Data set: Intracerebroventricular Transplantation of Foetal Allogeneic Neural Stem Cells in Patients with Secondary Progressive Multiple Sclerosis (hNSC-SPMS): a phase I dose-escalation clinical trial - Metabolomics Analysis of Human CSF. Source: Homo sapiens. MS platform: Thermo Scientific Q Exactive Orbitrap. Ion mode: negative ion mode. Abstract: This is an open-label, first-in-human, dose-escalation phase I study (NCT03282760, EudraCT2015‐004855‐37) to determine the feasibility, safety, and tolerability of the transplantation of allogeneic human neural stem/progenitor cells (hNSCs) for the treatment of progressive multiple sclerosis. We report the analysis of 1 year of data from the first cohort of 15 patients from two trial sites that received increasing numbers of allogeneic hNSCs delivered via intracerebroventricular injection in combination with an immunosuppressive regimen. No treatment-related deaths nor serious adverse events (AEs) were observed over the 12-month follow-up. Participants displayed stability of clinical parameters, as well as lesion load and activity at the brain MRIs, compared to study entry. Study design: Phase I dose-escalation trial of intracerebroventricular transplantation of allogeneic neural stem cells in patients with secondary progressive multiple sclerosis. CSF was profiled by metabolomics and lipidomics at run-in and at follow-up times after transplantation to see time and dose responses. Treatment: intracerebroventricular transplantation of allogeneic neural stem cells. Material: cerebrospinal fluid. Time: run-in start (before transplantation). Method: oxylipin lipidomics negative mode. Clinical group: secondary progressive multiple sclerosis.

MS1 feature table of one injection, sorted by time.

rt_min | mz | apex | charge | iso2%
3.89 | 386.2916 | 3.9e4 | - | -
3.90 | 375.0246 | 2.7e5 | - | -
3.90 | 357.0141 | 2.6e5 | 1 | 16
3.90 | 377.0211 | 5.1e4 | - | -
3.90 | 393.1053 | 2.2e4 | - | -
3.90 | 431.1841 | 2.5e5 | 1 | -
3.90 | 211.0606 | 7.3e4 | - | -
3.90 | 311.0630 | 5.5e4 | - | -
3.90 | 421.1568 | 3.0e4 | - | -
3.90 | 222.6844 | 2.5e4 | - | -
3.90 | 359.2442 | 2.3e4 | - | -
3.91 | 223.3748 | 7.5e4 | - | -
3.91 | 249.9781 | 5.4e4 | - | -
3.91 | 481.0878 | 4.5e4 | - | -
3.91 | 271.0131 | 2.5e4 | - | -
3.91 | 302.0049 | 2.5e5 | - | -
3.91 | 427.0326 | 1.7e5 | 1 | 56
3.91 | 150.9878 | 1.7e5 | - | -
3.91 | 303.0026 | 1.7e5 | - | -
3.91 | 150.0081 | 1.6e5 | - | -
3.91 | 368.9934 | 1.1e5 | - | -
3.91 | 437.0615 | 1.0e5 | 1 | 91
3.91 | 228.9659 | 8.1e4 | - | -
3.91 | 222.6793 | 7.0e4 | - | -
3.91 | 418.3178 | 5.5e4 | - | -
3.91 | 429.0473 | 5.1e4 | - | -
3.91 | 150.0118 | 4.8e4 | - | -
3.91 | 311.2230 | 3.6e4 | - | -
3.91 | 371.8098 | 3.4e4 | - | -
3.91 | 477.9649 | 2.9e4 | - | -
3.91 | 343.0528 | 2.6e4 | - | -
3.91 | 505.0498 | 2.5e4 | - | -
3.91 | 355.0059 | 2.4e4 | - | -
3.91 | 347.0111 | 2.4e4 | - | -
3.91 | 304.0017 | 2.3e4 | - | -
3.91 | 409.0612 | 2.2e4 | - | -
3.92 | 375.0602 | 1.0e5 | 1 | -
3.92 | 235.0074 | 5.5e4 | - | -
3.92 | 249.1493 | 5.2e4 | - | -
3.92 | 225.1494 | 3.6e4 | - | -
3.92 | 355.0349 | 2.3e4 | - | -
3.92 | 444.9959 | 2.2e4 | - | -
3.92 | 452.0726 | 2.1e4 | - | -
3.93 | 479.1084 | 5.7e4 | 1 | -
3.93 | 327.2179 | 3.0e4 | - | -
3.93 | 417.0718 | 2.1e4 | - | -
3.93 | 431.0328 | 2.8e5 | 1 | 18
3.93 | 283.1553 | 7.4e4 | - | -
3.93 | 435.0822 | 6.7e4 | - | -
3.93 | 449.0619 | 3.3e4 | - | -
3.93 | 283.9946 | 2.9e4 | - | -
3.94 | 282.9949 | 1.3e5 | - | -
3.94 | 302.0226 | 8.5e4 | - | -
3.94 | 335.0034 | 8.3e4 | - | -
3.94 | 239.0233 | 6.9e4 | - | -
3.94 | 229.1442 | 6.2e4 | - | -
3.94 | 337.0003 | 4.7e4 | - | -
3.94 | 303.0200 | 3.5e4 | - | -
3.94 | 127.0386 | 2.3e4 | - | -
3.94 | 527.0207 | 2.2e5 | 1 | 32
3.94 | 271.1916 | 1.6e5 | 1 | -
3.94 | 436.9699 | 6.9e4 | - | -
3.94 | 357.2287 | 3.2e4 | - | -
3.94 | 562.9977 | 3.1e4 | - | -
3.94 | 311.1863 | 2.5e4 | - | -
3.94 | 573.0264 | 2.5e4 | - | -
3.94 | 299.5665 | 2.4e4 | - | -
3.94 | 564.9949 | 2.1e4 | - | -
3.95 | 266.1036 | 9.3e4 | - | -
3.95 | 223.3759 | 6.6e4 | - | -
3.95 | 358.9934 | 4.2e4 | - | -
3.96 | 320.1902 | 9.6e4 | - | -
3.96 | 222.6833 | 3.7e4 | - | -
3.96 | 391.2703 | 5.9e4 | - | -
3.97 | 269.2124 | 1.9e5 | 1 | -
3.97 | 411.0013 | 3.0e4 | - | -
3.97 | 477.9644 | 2.1e4 | - | -
3.98 | 291.0161 | 1.6e5 | - | -
3.98 | 233.0281 | 1.1e5 | - | -
3.98 | 421.0303 | 9.2e4 | 1 | 16
3.98 | 307.1906 | 5.2e4 | - | -
3.98 | 377.0211 | 3.7e4 | - | -
3.98 | 317.1067 | 3.5e4 | - | -
3.98 | 335.1177 | 2.2e4 | - | -
3.99 | 285.2074 | 2.6e5 | 1 | -
4.00 | 284.9745 | 3.8e4 | - | -
4.00 | 341.1792 | 2.3e4 | - | -
4.01 | 407.2653 | 6.3e4 | - | -
4.01 | 257.2124 | 5.0e4 | - | -
4.01 | 447.3116 | 4.6e4 | - | -
4.02 | 345.0684 | 1.0e5 | 1 | -
4.02 | 501.0515 | 5.8e4 | - | -
4.02 | 277.1444 | 5.3e4 | - | -
4.02 | 493.0693 | 3.6e4 | - | -
4.02 | 503.0489 | 3.3e4 | - | -
4.02 | 687.3182 | 1.0e5 | 1 | -
4.02 | 367.0142 | 5.1e4 | - | -
4.02 | 455.9689 | 4.0e4 | - | -
4.02 | 403.0484 | 3.3e4 | - | -
4.03 | 224.0314 | 2.7e5 | - | -
4.03 | 133.0678 | 1.8e5 | 1 | -
4.03 | 239.0231 | 1.4e5 | - | -
4.03 | 458.0010 | 7.7e4 | - | -
4.03 | 383.0512 | 5.7e4 | - | -
4.03 | 333.1384 | 4.7e4 | - | -
4.03 | 353.0492 | 4.5e4 | - | -
4.03 | 361.0634 | 4.1e4 | - | -
4.03 | 456.9679 | 3.7e4 | - | -
4.03 | 415.0023 | 3.7e4 | - | -
4.03 | 427.0323 | 3.6e4 | - | -
4.03 | 341.0740 | 3.0e4 | - | -
4.03 | 295.1375 | 2.9e4 | - | -
4.03 | 433.0121 | 2.9e4 | - | -
4.03 | 127.0374 | 2.8e4 | - | -
4.03 | 429.0476 | 2.7e4 | - | -
4.03 | 163.0867 | 2.6e4 | - | -
4.03 | 225.1109 | 2.4e4 | - | -
4.03 | 395.0043 | 2.3e4 | - | -
4.03 | 222.1244 | 2.3e4 | - | -
4.03 | 142.0499 | 2.2e4 | - | -
4.03 | 297.5809 | 3.2e5 | 1 | -
4.03 | 312.4972 | 3.1e5 | - | -
4.03 | 316.0575 | 2.9e5 | - | -
4.03 | 312.5071 | 2.4e5 | - | -
4.03 | 558.0171 | 2.0e5 | 1 | 19
4.03 | 317.0546 | 2.0e5 | - | -
4.03 | 381.0537 | 1.7e5 | - | -
4.03 | 680.0760 | 1.5e5 | 1 | 43
4.03 | 296.5185 | 1.2e5 | - | -
4.03 | 159.0085 | 1.0e5 | - | -
4.03 | 138.0260 | 9.8e4 | - | -
4.03 | 313.4950 | 9.4e4 | - | -
4.03 | 315.6581 | 9.3e4 | - | -
4.03 | 435.2959 | 9.1e4 | - | -
4.03 | 281.0140 | 6.8e4 | - | -
4.03 | 264.9834 | 5.5e4 | - | -
4.03 | 343.0528 | 4.7e4 | - | -
4.03 | 248.9603 | 4.6e4 | - | -
4.03 | 403.1102 | 4.4e4 | - | -
4.03 | 153.0573 | 4.3e4 | - | -
4.03 | 455.9854 | 3.7e4 | - | -
4.03 | 167.0817 | 3.6e4 | - | -
4.03 | 151.0785 | 3.4e4 | - | -
4.03 | 283.1378 | 2.9e4 | - | -
4.03 | 157.1223 | 2.9e4 | - | -
4.03 | 325.2383 | 2.6e4 | - | -
4.03 | 283.9943 | 2.5e4 | - | -
4.03 | 110.0234 | 2.4e4 | - | -
4.03 | 107.0237 | 2.4e4 | - | -
4.03 | 412.0070 | 2.2e4 | - | -
4.04 | 296.5110 | 2.4e5 | - | -
4.04 | 313.6643 | 1.4e5 | - | -
4.04 | 240.0636 | 1.2e5 | - | -
4.04 | 451.0224 | 1.1e5 | 1 | -
4.04 | 416.0018 | 9.1e4 | 1 | -
4.04 | 382.0535 | 7.5e4 | - | -
4.04 | 297.5886 | 6.6e4 | - | -
4.04 | 314.4901 | 6.6e4 | - | -
4.04 | 287.2224 | 5.7e4 | - | -
4.04 | 222.6825 | 5.6e4 | - | -
4.04 | 297.5084 | 4.8e4 | - | -
4.04 | 201.1491 | 4.5e4 | - | -
4.04 | 458.9683 | 4.3e4 | - | -
4.04 | 298.5029 | 3.6e4 | - | -
4.04 | 457.9690 | 2.9e4 | - | -
4.04 | 269.1763 | 2.4e4 | - | -
4.04 | 659.1553 | 2.2e4 | - | -
4.04 | 313.6546 | 2.9e5 | 1 | -
4.04 | 413.0029 | 9.2e4 | 1 | -
4.04 | 525.0413 | 4.4e4 | - | -
4.04 | 422.3275 | 3.9e4 | - | -
4.04 | 157.0496 | 2.3e4 | - | -
4.04 | 184.0972 | 2.2e4 | - | -
4.05 | 482.9910 | 2.1e4 | - | -
4.05 | 373.2598 | 2.6e4 | - | -
4.05 | 228.1601 | 2.2e4 | - | -
4.06 | 451.0407 | 4.6e4 | - | -
4.06 | 259.1189 | 2.5e4 | - | -
4.07 | 495.0490 | 2.9e5 | 1 | 21
4.07 | 485.0199 | 4.7e4 | - | -
4.07 | 393.1046 | 3.0e4 | - | -
4.07 | 541.0366 | 2.4e4 | - | -
4.07 | 573.1095 | 2.2e4 | - | -
4.07 | 744.1408 | 2.1e4 | - | -
4.08 | 385.0814 | 2.2e4 | - | -
4.08 | 389.2551 | 2.8e4 | - | -
4.10 | 371.2441 | 1.1e5 | - | -
4.10 | 277.1810 | 5.9e4 | - | -
4.10 | 315.1811 | 4.9e4 | - | -
4.10 | 249.9782 | 4.3e4 | - | -
4.10 | 393.2262 | 2.7e4 | - | -
4.10 | 215.1649 | 1.0e5 | - | -
4.10 | 569.1716 | 9.4e4 | 1 | -
4.10 | 209.0123 | 4.2e4 | - | -
4.10 | 239.1651 | 2.6e4 | - | -
4.10 | 312.5055 | 2.5e4 | - | -
4.11 | 301.0233 | 2.9e5 | 1 | 5
4.11 | 425.0536 | 1.4e5 | 1 | 46
4.11 | 301.0059 | 1.1e5 | - | -
4.11 | 367.0141 | 5.0e4 | - | -
